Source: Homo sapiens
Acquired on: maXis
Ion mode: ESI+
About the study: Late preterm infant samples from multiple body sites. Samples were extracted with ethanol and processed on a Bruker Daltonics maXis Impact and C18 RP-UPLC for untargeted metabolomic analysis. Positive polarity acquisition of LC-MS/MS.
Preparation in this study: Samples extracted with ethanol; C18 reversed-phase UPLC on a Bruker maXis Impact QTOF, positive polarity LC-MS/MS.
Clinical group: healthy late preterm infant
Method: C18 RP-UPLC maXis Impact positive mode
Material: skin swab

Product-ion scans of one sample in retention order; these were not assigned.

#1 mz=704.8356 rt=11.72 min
x <- c(186.1234, 365.1381, 380.2472, 389.2566, 409.2680, 409.7690, 438.2881, 438.7903, 447.2944, 467.3105, 496.3319, 563.3809, 621.4184, 679.4686)
rel_int <- c(32, 100, 28, 25, 38, 18, 36, 22, 30, 25, 28, 22, 24, 19)

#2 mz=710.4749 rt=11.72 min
x <- c(203.0917, 249.0688, 365.1386, 366.1445, 505.3330, 563.3734, 706.1512, 706.4841, 706.8196, 707.1536, 707.3849, 707.4901, 707.8238, 708.1457)
rel_int <- c(2, 3, 26, 5, 2, 3, 4, 13, 100, 79, 3, 43, 15, 2)

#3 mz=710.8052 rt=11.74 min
x <- c(174.0722, 249.0555, 307.1101, 365.1386, 366.1393, 621.4288, 679.4479, 706.4910, 706.8193, 707.0668, 707.1541, 707.4862, 707.8232, 708.1542)
rel_int <- c(4, 4, 3, 28, 10, 4, 5, 6, 18, 2, 100, 48, 27, 7)

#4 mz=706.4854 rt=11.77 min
x <- c(365.1374, 366.1377, 380.2473, 389.2535, 409.2682, 438.2874, 447.2935, 467.3092, 496.3329, 505.3345, 563.3792, 621.4187, 679.4661, 706.4846)
rel_int <- c(6, 2, 2, 2, 3, 3, 2, 3, 2, 2, 2, 2, 2, 100)

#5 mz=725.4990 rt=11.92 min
x <- c(380.2473, 409.2705, 447.2784, 725.4949)
rel_int <- c(6, 8, 5, 100)

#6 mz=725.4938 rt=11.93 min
x <- c(438.2892, 467.3074, 496.3354, 679.4599, 725.4963)
rel_int <- c(7, 5, 6, 5, 100)

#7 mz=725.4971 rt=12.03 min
x <- c(365.1396, 409.2668, 438.2870, 438.7967, 447.2896, 496.3283, 525.3468, 554.3805, 725.4970)
rel_int <- c(3, 3, 3, 3, 3, 3, 3, 3, 100)

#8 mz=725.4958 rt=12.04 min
x <- c(174.0722, 190.9034, 438.2841, 467.3111, 505.3347, 621.4180, 725.4953)
rel_int <- c(3, 3, 3, 4, 3, 2, 100)

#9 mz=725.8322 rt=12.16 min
x <- c(244.1704, 351.2255, 409.2657, 438.2892, 438.7859, 447.2918, 467.3061, 496.3299, 554.3724, 554.8752, 679.4612, 680.4718, 706.4778, 725.8300)
rel_int <- c(1, 1, 2, 2, 1, 1, 1, 1, 1, 1, 1, 1, 1, 100)

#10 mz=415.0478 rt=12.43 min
x <- c(105.0337, 149.0597, 150.0629, 150.9832, 168.9953, 176.9982, 195.0085, 212.9850, 220.9882, 230.9948, 238.9999, 257.0101, 265.0141, 283.0252)
rel_int <- c(30, 100, 9, 12, 5, 5, 7, 12, 5, 6, 17, 5, 5, 27)
